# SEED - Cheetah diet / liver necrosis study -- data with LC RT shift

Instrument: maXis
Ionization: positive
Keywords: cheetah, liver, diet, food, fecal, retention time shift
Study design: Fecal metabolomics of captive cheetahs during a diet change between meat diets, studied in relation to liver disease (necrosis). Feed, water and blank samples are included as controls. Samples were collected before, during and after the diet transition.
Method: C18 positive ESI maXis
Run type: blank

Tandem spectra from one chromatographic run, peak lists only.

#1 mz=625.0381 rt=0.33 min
MZ	Relative
622.029	999
623.032	168
540.006	108
477.990	43
558.017	39

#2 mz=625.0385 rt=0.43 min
MZ	Relative
622.029	999
623.032	185
540.007	131
477.991	50
558.016	45

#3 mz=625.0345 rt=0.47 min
MZ	Relative
622.029	999
623.032	164
540.007	108
477.991	37
558.018	33

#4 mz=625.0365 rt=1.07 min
MZ	Relative
622.029	999
623.032	177
540.006	113
477.990	47
558.019	36

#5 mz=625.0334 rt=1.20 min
MZ	Relative
622.029	999
623.033	165
540.006	119
477.989	43
558.017	40

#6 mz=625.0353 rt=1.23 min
MZ	Relative
622.029	999
623.032	171
540.007	121
477.990	51
558.017	39

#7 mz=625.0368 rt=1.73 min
MZ	Relative
622.029	999
623.031	177
540.006	136
477.990	52
558.017	41

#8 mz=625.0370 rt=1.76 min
MZ	Relative
622.028	999
623.031	165
540.006	115
477.990	47
558.017	42

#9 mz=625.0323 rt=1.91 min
MZ	Relative
622.029	999
623.032	183
540.007	120
477.990	57
558.017	44
393.972	33

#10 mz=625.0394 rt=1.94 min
MZ	Relative
622.028	999
623.032	180
540.006	108
558.015	42
477.989	42

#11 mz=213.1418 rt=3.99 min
MZ	Relative
129.048	999
111.037	779
113.017	348
95.006	317
145.042	242
195.131	219
131.028	166
213.140	149
127.033	145
179.100	131
100.021	114
112.041	67
130.047	67
193.116	62

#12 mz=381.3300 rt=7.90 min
MZ	Relative
381.329	999
129.048	283
145.043	147
363.319	139
111.036	126
131.026	48
347.295	48
345.272	46
165.094	45
364.315	45
365.304	43
130.049	43
121.061	39
325.143	38

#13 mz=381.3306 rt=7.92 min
MZ	Relative
381.329	999
129.048	249
363.320	203
145.043	178
111.038	116
127.034	98
365.299	91
347.284	78
130.049	68
113.017	52
235.127	41

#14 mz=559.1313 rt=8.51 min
MZ	Relative
559.130	999
223.064	85
225.062	65
287.005	55
355.065	54
357.066	53
301.063	52
123.041	49
227.040	40
356.071	39
358.070	36
281.051	34
519.258	26
283.048	25

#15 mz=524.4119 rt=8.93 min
MZ	Relative
522.597	999
331.302	139
137.055	122
237.112	92
226.947	78
251.091	72
313.293	70
332.315	69
269.002	67
184.886	65
521.230	57
145.105	55
179.043	55
197.063	51

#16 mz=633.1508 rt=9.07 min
MZ	Relative
633.152	999
357.069	80
356.067	52
355.073	51
223.067	37
301.060	35
299.060	34
285.014	32
225.052	31
373.103	29
197.078	25
287.008	23
224.063	22
631.450	21

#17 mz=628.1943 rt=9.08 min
MZ	Relative
355.070	999
285.009	462
223.063	454
299.062	419
356.072	363
225.044	243
281.050	223
357.067	184
267.000	180
371.100	168
359.030	161
341.018	131
300.062	119
286.010	110

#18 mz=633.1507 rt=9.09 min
MZ	Relative
633.151	999
357.069	78
225.064	53
223.062	51
299.056	51
300.060	42
287.010	40
356.071	37
361.024	30
631.495	29
355.072	27
267.009	26
123.042	26
179.067	25

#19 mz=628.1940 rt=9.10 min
MZ	Relative
355.070	999
299.062	448
223.063	346
356.072	342
285.008	294
281.050	241
225.045	234
625.388	221
267.001	199
359.025	175
371.100	169
357.067	146
341.018	133
73.046	126

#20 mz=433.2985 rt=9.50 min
MZ	Relative
179.000	999
194.997	756
229.002	619
197.011	542
213.006	533
164.985	480
180.981	393
214.985	369
210.989	340
198.993	265
196.975	256
267.091	213
249.078	167
230.002	163

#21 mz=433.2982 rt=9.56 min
MZ	Relative
179.001	999
194.996	901
229.001	790
214.987	629
180.980	487
213.007	484
197.011	477
164.985	474
198.991	355
210.991	333
196.981	280
180.001	259
433.302	215
267.087	185

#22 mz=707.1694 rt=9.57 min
MZ	Relative
707.167	999
357.071	39
355.069	31
431.088	24
356.070	22
299.064	19
358.068	19
430.094	17
361.025	16
371.096	16
373.104	13
301.063	11
223.062	11
300.057	10

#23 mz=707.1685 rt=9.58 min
MZ	Relative
707.167	999
357.066	42
223.063	33
361.027	29
355.073	28
356.066	27
286.013	19
299.057	18
301.058	18
373.096	18
431.082	18
360.029	17
149.045	13
225.038	13

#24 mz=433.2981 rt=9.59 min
MZ	Relative
179.000	999
213.006	756
194.996	737
197.011	679
229.003	616
180.980	507
164.985	460
210.990	416
198.993	404
214.986	400
433.299	334
267.092	276
249.080	226
283.089	222

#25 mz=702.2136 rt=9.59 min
MZ	Relative
355.070	999
299.062	289
359.029	286
356.070	247
223.064	230
429.084	224
285.008	210
297.084	180
357.066	180
371.100	152
341.016	141
281.049	140
225.042	105
372.109	105

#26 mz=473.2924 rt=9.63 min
MZ	Relative
153.005	999
433.302	750
137.010	708
179.004	544
184.890	510
121.014	430
284.813	426
471.327	396
155.019	337
227.088	337
283.119	333

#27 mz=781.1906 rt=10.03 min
MZ	Relative
781.187	999
356.071	74
355.071	71
357.068	59
299.064	47
360.028	47
358.073	45
301.063	39
373.101	30
431.088	30
359.031	26
297.082	22
223.064	22
372.102	21

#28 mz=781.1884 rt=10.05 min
MZ	Relative
781.188	999
357.067	71
355.072	68
356.073	63
299.060	39
223.066	31
300.063	29
301.058	27
431.086	26
359.031	26
266.999	23
225.045	22
341.022	21
371.100	21

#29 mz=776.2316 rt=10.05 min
MZ	Relative
355.070	999
299.063	399
223.063	396
359.028	320
356.072	303
371.101	283
429.090	204
285.010	202
281.050	178
266.998	150
357.069	142
225.045	133
341.016	116
167.055	98

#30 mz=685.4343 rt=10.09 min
MZ	Relative
685.433	999
683.436	217
137.056	210
683.360	181
197.084	159
123.038	141
371.168	125
401.203	113
181.078	107

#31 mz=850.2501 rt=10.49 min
MZ	Relative
355.070	999
356.071	297
371.101	297
299.062	276
359.029	213
429.087	198
223.062	167
285.009	157
357.068	147
281.052	130
341.018	110
445.118	88
360.028	81
373.095	80

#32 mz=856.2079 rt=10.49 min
MZ	Relative
856.208	999
357.066	285
355.071	280
358.066	193
223.064	190
356.071	175
361.027	126
299.064	99
300.065	83
373.095	79
301.063	69
374.094	60
372.104	58
359.032	55

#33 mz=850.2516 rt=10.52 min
MZ	Relative
355.070	999
371.103	327
356.073	293
223.065	287
299.062	227
359.026	226
429.086	206
430.089	170
281.051	161
285.012	152
341.016	138
357.072	138
266.999	137
358.069	102

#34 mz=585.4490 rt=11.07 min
MZ	Relative
585.449	999
582.371	157
107.966	95
209.081	84
529.396	76
158.962	57
583.361	56
183.063	55
311.145	54
315.194	48
583.311	39
123.045	39
179.067	36
323.149	36

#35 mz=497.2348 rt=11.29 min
MZ	Relative
494.570	999
158.963	416
495.567	317
90.976	299
494.318	200
226.951	198
181.083	163
495.322	152
123.042	148
495.255	148
237.109	132
195.100	127
175.034	116
494.234	108

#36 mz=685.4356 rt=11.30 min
MZ	Relative
685.435	999

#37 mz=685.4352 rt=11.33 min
MZ	Relative
685.435	999

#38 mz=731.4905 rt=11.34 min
MZ	Relative
687.443	999
686.442	239
688.449	153

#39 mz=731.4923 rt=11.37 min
MZ	Relative
687.443	999
686.438	335
688.445	250
226.952	74
158.966	58
689.451	45
69.046	44
705.452	34

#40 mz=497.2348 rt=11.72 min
MZ	Relative
158.963	999
494.570	624
226.951	513
90.976	433
495.566	282
123.040	155
237.110	155
495.294	143
295.152	122
494.311	116
107.966	89
293.139	75
197.082	68
351.186	68

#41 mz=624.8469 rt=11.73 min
MZ	Relative
622.030	999
623.031	214
540.009	99
158.965	80
216.921	66
477.987	45
226.950	41
90.976	36
413.977	35
393.967	34
558.014	31

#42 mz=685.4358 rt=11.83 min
MZ	Relative
685.434	999
158.966	83
226.951	78
216.923	73
683.630	67
90.978	39
683.440	39
343.228	33
179.070	32
209.073	29
137.056	28
147.008	25
305.143	25
237.110	23

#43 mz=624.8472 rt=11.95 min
MZ	Relative
622.028	999
623.031	273
226.951	126
540.007	123
477.990	111
158.963	73
455.988	48
218.918	48
558.016	44
475.995	43
393.969	41
216.922	33
413.981	33
209.081	32

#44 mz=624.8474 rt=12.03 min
MZ	Relative
622.029	999
623.031	194
540.006	105
226.951	81
216.923	75
158.965	64
477.986	47
558.019	35

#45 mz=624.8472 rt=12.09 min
MZ	Relative
622.027	999
623.031	144
216.922	105
540.006	100
226.952	97
158.964	67
558.017	44
218.921	38
393.971	33
477.992	33

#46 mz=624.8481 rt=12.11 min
MZ	Relative
622.029	999
623.029	170
226.951	141
540.005	135
158.964	111
216.923	96
477.986	54
558.017	37

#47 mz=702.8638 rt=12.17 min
MZ	Relative
226.951	999
158.964	249
362.927	117
227.954	54
90.976	50
430.914	39
